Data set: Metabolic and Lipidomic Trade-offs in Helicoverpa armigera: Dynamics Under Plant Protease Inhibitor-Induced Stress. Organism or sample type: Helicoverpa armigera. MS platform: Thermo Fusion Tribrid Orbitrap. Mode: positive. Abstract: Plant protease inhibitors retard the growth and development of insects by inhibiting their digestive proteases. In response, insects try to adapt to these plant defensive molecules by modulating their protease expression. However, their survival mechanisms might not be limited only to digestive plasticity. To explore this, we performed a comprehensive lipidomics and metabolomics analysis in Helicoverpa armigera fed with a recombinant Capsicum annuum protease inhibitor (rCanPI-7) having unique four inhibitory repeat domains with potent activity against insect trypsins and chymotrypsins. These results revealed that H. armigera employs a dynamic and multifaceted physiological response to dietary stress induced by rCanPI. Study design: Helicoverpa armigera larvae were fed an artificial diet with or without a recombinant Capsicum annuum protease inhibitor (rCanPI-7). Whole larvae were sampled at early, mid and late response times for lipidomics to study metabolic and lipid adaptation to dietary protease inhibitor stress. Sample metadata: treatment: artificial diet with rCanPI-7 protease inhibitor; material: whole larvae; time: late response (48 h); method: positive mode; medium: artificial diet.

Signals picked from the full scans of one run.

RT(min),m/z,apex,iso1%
16.41,905.7586,1.8e5,-
16.41,353.2325,9.3e4,-
16.41,279.1593,6.5e4,-
16.44,616.8162,8.1e4,-
16.44,888.8759,7.9e4,70
16.44,604.7905,5.1e4,-
16.47,981.8836,2.9e5,63
16.47,566.5709,8.4e4,-
16.47,672.7782,5.3e4,-
16.50,1002.9439,7.0e5,72
16.50,1028.9596,3.0e5,73
16.50,1007.8992,1.8e5,85
16.50,1054.9755,9.6e4,88
16.50,853.7273,7.9e4,53
16.50,952.9197,5.2e4,-
16.53,880.7464,2.4e5,-
16.53,877.7270,1.8e5,-
16.53,903.7423,1.4e5,-
16.53,1033.9148,5.9e4,93
16.59,740.7657,5.4e4,-
16.62,1195.1261,6.7e4,74
16.62,447.3473,4.6e4,-
16.65,995.8989,3.5e5,67
16.65,410.8565,1.2e5,-
16.65,1011.8752,5.3e4,-
16.68,1016.9593,1.0e6,71
16.68,1042.9752,4.7e5,82
16.68,1021.9147,2.6e5,71
16.68,565.5674,1.9e5,-
16.68,537.5360,1.8e5,33
16.68,1047.9306,1.5e5,65
16.68,391.2845,1.4e5,-
16.68,433.2565,5.0e4,-
16.71,872.7119,6.8e5,63
16.71,1068.9912,1.9e5,85
16.71,468.3900,6.4e4,-
16.71,674.7751,4.8e4,-
16.74,593.5988,9.2e4,-
16.74,1073.9463,5.5e4,55
16.80,890.8913,3.3e5,55
16.80,1004.9595,3.2e5,67
16.80,1030.9754,1.8e5,82
16.80,1056.9910,1.2e5,83
16.80,1083.0067,1.1e5,70
16.80,1009.9147,1.0e5,83
16.80,1035.9306,5.3e4,72
16.84,1061.9465,4.5e4,63
16.84,548.5044,4.3e4,-
16.87,412.8535,8.5e4,-
16.87,810.7510,5.0e4,-
16.87,254.1726,4.5e4,-
16.87,606.7874,4.2e4,-
16.90,742.7627,4.9e4,-
16.93,1097.0227,1.0e5,90
16.99,901.7269,5.2e4,-
17.02,1018.9753,3.6e5,69
17.02,1044.9910,2.3e5,81
17.02,1071.0068,1.4e5,87
17.02,1023.9308,1.1e5,73
17.02,1049.9466,7.5e4,63
17.02,846.6965,4.9e4,-
17.05,1075.9620,4.1e4,69
17.11,898.7279,1.4e5,-
17.17,1085.0227,1.1e5,86
17.17,480.8410,6.2e4,-
17.17,1063.9624,4.5e4,86
17.20,1059.0067,1.8e5,72
17.20,413.2666,1.6e5,-
17.20,707.4923,1.5e5,51
17.20,1111.0382,1.3e5,68
17.20,407.3326,9.2e4,-
17.20,899.7308,8.9e4,-
17.20,478.8440,8.8e4,-
17.20,1032.9910,7.2e4,70
17.23,682.8070,1.2e5,-
17.26,876.7422,4.3e4,-
17.29,1125.0542,4.2e4,69
17.32,685.4367,1.4e5,-
17.32,1099.0377,9.7e4,74
17.32,752.7915,8.3e4,-
17.35,548.8286,8.3e4,-
17.35,684.8038,8.2e4,-
17.38,406.3295,3.3e5,-
17.38,546.8317,1.1e5,-
17.38,414.2700,4.4e4,-
17.41,1073.0222,8.6e4,76
17.41,888.7669,7.6e4,-
17.41,686.4401,6.9e4,-
17.41,1048.0105,5.2e4,-
17.41,946.7255,4.5e4,-
17.44,352.8977,1.8e5,-
17.44,750.7946,1.1e5,-
17.44,954.7573,8.8e4,-
17.44,808.7547,4.6e4,-
17.47,820.7791,7.2e4,-
17.47,559.5181,4.6e4,49
17.53,614.8193,1.3e5,-
17.53,818.7822,1.2e5,-
17.53,956.7544,6.1e4,-
17.57,1090.7324,7.0e4,45
17.57,1160.7174,4.5e4,-
17.60,533.3412,1.9e5,-
17.60,422.8824,1.1e5,-
17.60,886.7689,9.7e4,29
17.60,1022.7449,7.8e4,35
17.60,587.5496,6.5e4,-
17.60,726.8301,5.3e4,-
17.60,891.7850,4.2e4,78
17.66,621.3940,1.2e5,85
17.66,643.4071,8.8e4,83
17.66,665.4204,6.5e4,62
17.66,1158.7201,5.8e4,-
17.66,994.7642,4.3e4,-
17.69,599.3807,1.6e5,60
